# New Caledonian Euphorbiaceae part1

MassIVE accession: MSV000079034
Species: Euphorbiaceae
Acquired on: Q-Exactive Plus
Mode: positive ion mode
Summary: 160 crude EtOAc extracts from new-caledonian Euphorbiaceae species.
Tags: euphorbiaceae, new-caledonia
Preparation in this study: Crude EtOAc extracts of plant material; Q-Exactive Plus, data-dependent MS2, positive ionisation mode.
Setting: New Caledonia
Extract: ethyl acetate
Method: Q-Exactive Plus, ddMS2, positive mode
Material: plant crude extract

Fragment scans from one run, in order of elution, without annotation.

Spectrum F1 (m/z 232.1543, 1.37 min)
++++ (over 60%): 114.092
+++ (25 to 60%): 214.144
++ (5 to 25%): 115.095,132.102
+ (up to 5%): 55.055,69.070,96.081,101.060,115.076

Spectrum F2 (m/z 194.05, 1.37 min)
++++ (over 60%): 133.028,194.053
+++ (25 to 60%): 178.026
++ (5 to 25%): 134.032,137.060,149.060,165.055,179.029
+ (up to 5%): 135.044,166.058,166.996,185.006

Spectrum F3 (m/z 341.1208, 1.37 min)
++++ (over 60%): 179.068
++ (5 to 25%): 180.071,185.042,341.121

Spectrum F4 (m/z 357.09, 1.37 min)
++++ (over 60%): 193.050,194.053
+++ (25 to 60%): 213.043
++ (5 to 25%): 195.034,195.056,231.054
+ (up to 5%): 58.890,98.916

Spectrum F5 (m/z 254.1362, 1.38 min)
++++ (over 60%): 254.136
+++ (25 to 60%): 153.018
++ (5 to 25%): 148.956,167.070,213.076
+ (up to 5%): 55.935,85.029,88.892,88.919,132.961,135.080,150.971,176.951,194.961

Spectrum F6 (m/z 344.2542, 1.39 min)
++++ (over 60%): 114.091
+++ (25 to 60%): 227.175
++ (5 to 25%): 89.060,131.118,228.159,244.202,326.244,327.226
+ (up to 5%): 96.081,115.095,214.143

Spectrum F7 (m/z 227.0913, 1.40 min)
++++ (over 60%): 181.049
+++ (25 to 60%): 73.029,140.047,155.070
++ (5 to 25%): 100.112,123.044,182.053,209.081
+ (up to 5%): 55.019,167.003

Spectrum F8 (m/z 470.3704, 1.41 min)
++++ (over 60%): 114.091,227.175
+++ (25 to 60%): 209.165,244.202,322.249,340.259,357.286,453.344,470.370
++ (5 to 25%): 64.947,96.081,113.108,131.118,226.191,228.159,228.179,245.205,323.253,339.276,341.263,358.289,435.333,452.359,454.345
+ (up to 5%): 69.071,115.095,210.149,210.169

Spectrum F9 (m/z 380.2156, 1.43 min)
++++ (over 60%): 266.184
+++ (25 to 60%): 380.214
++ (5 to 25%): 267.187

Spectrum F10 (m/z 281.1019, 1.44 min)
++++ (over 60%): 81.034,221.081
+++ (25 to 60%): 191.070,204.078,220.073,235.096,263.091
++ (5 to 25%): 55.019,166.062,175.075,176.083,178.063,181.086,182.057,184.073,189.054,191.033,192.078,195.102,197.081,203.070,205.050,206.057,207.064,207.101,208.073,209.080,219.065,222.084,223.097,233.044,234.089,236.068,248.067,250.084,251.090

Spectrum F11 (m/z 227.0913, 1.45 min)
++++ (over 60%): 167.070,178.062
+++ (25 to 60%): 209.081
++ (5 to 25%): 109.065,135.044,137.060,139.075,152.047,153.055,155.070,163.039,166.062,168.074,179.066,181.050,181.086,183.065,195.065,196.073
+ (up to 5%): 73.029,140.047,151.075,210.084,227.091

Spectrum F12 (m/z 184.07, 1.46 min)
++++ (over 60%): 153.055
+++ (25 to 60%): 125.060,154.062
++ (5 to 25%): 169.050,170.057
+ (up to 5%): 110.037,139.039

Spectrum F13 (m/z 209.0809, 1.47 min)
++++ (over 60%): 178.062,194.057
+++ (25 to 60%): 166.062,179.034,181.086
++ (5 to 25%): 151.075,163.039,167.070,179.066,185.928,195.061,203.938,209.080
+ (up to 5%): 64.955,121.065,134.920,136.052,149.023,149.060,149.096,167.953,181.049,185.964,194.021

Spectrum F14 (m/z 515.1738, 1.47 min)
++++ (over 60%): 515.173
++ (5 to 25%): 331.100,369.116,485.127
+ (up to 5%): 95.011,113.021,141.052,169.047,170.054,177.015,185.042,187.057,191.032,191.954,192.039,206.055,207.062,229.068,243.084,289.089,315.104,332.102,369.160,370.119,411.126,449.106,467.109,486.129,500.154

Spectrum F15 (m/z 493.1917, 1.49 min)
++++ (over 60%): 71.050,85.029,185.081
+++ (25 to 60%): 169.049,184.073
++ (5 to 25%): 57.034,69.034,83.050,129.055,153.055,167.070,170.057,197.080,209.081
+ (up to 5%): 75.044,277.108

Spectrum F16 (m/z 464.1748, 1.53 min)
++++ (over 60%): 464.174
+++ (25 to 60%): 205.047
++ (5 to 25%): 318.115
+ (up to 5%): 82.869,153.018,206.050,266.077,325.077

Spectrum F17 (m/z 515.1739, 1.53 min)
++++ (over 60%): 515.173
++ (5 to 25%): 169.047,315.105,331.099,369.112
+ (up to 5%): 92.054,95.943,151.952,206.847,206.868,368.953,479.790,485.124

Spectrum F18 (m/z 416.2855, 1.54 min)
++++ (over 60%): 89.060
+++ (25 to 60%): 133.086
+ (up to 5%): 87.044,153.019,271.115,320.387,395.054

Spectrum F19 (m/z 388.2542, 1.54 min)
++++ (over 60%): 89.060
+++ (25 to 60%): 133.086
++ (5 to 25%): 64.095,114.092
+ (up to 5%): 87.045

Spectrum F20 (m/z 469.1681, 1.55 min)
++++ (over 60%): 232.070,469.167
+++ (25 to 60%): 64.017
++ (5 to 25%): 95.011,113.021,185.042,201.037,233.075,259.078,275.088,438.149,439.155
+ (up to 5%): 84.019,112.014,203.052

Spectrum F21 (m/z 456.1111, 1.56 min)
++++ (over 60%): 456.111
+++ (25 to 60%): 337.053,395.095
++ (5 to 25%): 153.018,175.001,185.042,192.003,396.098,397.074
+ (up to 5%): 193.008,309.059,319.040,338.057,353.046,355.064,398.075

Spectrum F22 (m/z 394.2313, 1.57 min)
++++ (over 60%): 394.231
+++ (25 to 60%): 266.184
+ (up to 5%): 267.187,377.207

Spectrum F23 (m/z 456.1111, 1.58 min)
++++ (over 60%): 456.111
+++ (25 to 60%): 153.018,192.003,337.053,395.094,396.097
++ (5 to 25%): 175.000,185.042,193.007,338.056,397.069,398.074
+ (up to 5%): 109.028,148.013,154.021,297.058,319.043,339.056,353.048,355.065,409.110

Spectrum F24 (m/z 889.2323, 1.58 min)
++++ (over 60%): 456.111
++ (5 to 25%): 337.052,395.094,457.114
+ (up to 5%): 153.018,397.074

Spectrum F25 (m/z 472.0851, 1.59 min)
++++ (over 60%): 234.086
+++ (25 to 60%): 153.018
++ (5 to 25%): 83.033,148.926,185.042,203.052,235.092,259.013,259.078,277.104,440.164,441.171

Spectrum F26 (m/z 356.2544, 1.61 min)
++++ (over 60%): 114.091
++ (5 to 25%): 85.065,96.081,113.060,131.118,208.133,227.175,244.202
+ (up to 5%): 63.893,115.095,190.122

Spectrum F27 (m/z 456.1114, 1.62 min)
++++ (over 60%): 456.111
+++ (25 to 60%): 337.054,395.096
++ (5 to 25%): 114.091,153.018,174.999,192.003,397.073
+ (up to 5%): 50.921,62.028,86.072,185.043,265.213,329.136,349.272,421.906

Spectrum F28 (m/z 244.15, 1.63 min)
++++ (over 60%): 85.065,114.091
+++ (25 to 60%): 113.060
++ (5 to 25%): 115.095,132.102

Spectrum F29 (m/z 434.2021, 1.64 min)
++++ (over 60%): 71.050,85.029
+++ (25 to 60%): 129.055
++ (5 to 25%): 57.034,75.045,83.050,91.055,97.029,147.065
+ (up to 5%): 86.032,111.044,127.039

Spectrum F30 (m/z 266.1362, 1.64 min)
++++ (over 60%): 266.136
++ (5 to 25%): 91.054
+ (up to 5%): 52.023,57.034,59.050,69.070,73.047,79.022,83.049,92.058,93.070,105.034,144.947,153.018,166.044,173.012,185.012,203.022,207.102,208.091,224.947,239.145,241.950,242.958,245.033

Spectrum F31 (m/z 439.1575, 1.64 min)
++++ (over 60%): 439.157
++ (5 to 25%): 64.071,293.099
+ (up to 5%): 64.067,123.044,216.764,250.782,294.104

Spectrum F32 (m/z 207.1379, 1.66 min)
++++ (over 60%): 95.086,123.080
+++ (25 to 60%): 119.085,149.096,161.132,184.969,207.138
++ (5 to 25%): 67.055,85.065,93.070,105.070,107.086,121.101,133.101,137.096,147.080,147.117,161.059,161.096,165.126,189.128
+ (up to 5%): 69.034,81.070,91.055,95.050,109.065,119.049,121.065,123.117,147.044,151.075,163.112,171.117,174.984,175.039,189.091

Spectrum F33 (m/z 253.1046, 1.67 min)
++++ (over 60%): 253.105
++ (5 to 25%): 59.968,71.050,72.978,142.079

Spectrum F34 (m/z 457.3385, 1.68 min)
++++ (over 60%): 114.091
+++ (25 to 60%): 227.175
++ (5 to 25%): 96.081,131.118,209.164,226.192,228.159,244.202,327.226,340.259,357.287,439.327,440.312
+ (up to 5%): 115.095,195.149,339.275,341.243

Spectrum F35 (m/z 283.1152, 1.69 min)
++++ (over 60%): 283.115
+ (up to 5%): 89.060,121.029,131.064,224.927,241.015,265.142

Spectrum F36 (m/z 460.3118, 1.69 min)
++++ (over 60%): 89.060
+++ (25 to 60%): 133.086,205.047
+ (up to 5%): 87.044,90.063,153.018,266.075

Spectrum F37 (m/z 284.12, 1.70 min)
++++ (over 60%): 284.118
++ (5 to 25%): 89.060,153.018,224.928
+ (up to 5%): 114.091,189.155,209.078

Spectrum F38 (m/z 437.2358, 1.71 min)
++++ (over 60%): 437.236
++ (5 to 25%): 335.994
+ (up to 5%): 109.090,149.023,297.007,320.969,349.002,354.004,356.357

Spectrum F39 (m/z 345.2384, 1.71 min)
++++ (over 60%): 114.091
+++ (25 to 60%): 228.159
++ (5 to 25%): 96.081,132.102,137.059,227.175,229.163,245.186,327.228
+ (up to 5%): 115.095

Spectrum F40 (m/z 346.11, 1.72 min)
++++ (over 60%): 114.092
+++ (25 to 60%): 228.159,346.111
++ (5 to 25%): 96.081,115.095,132.102,227.052,227.175,229.163,245.186,285.094,327.228,328.230
+ (up to 5%): 69.070,137.060
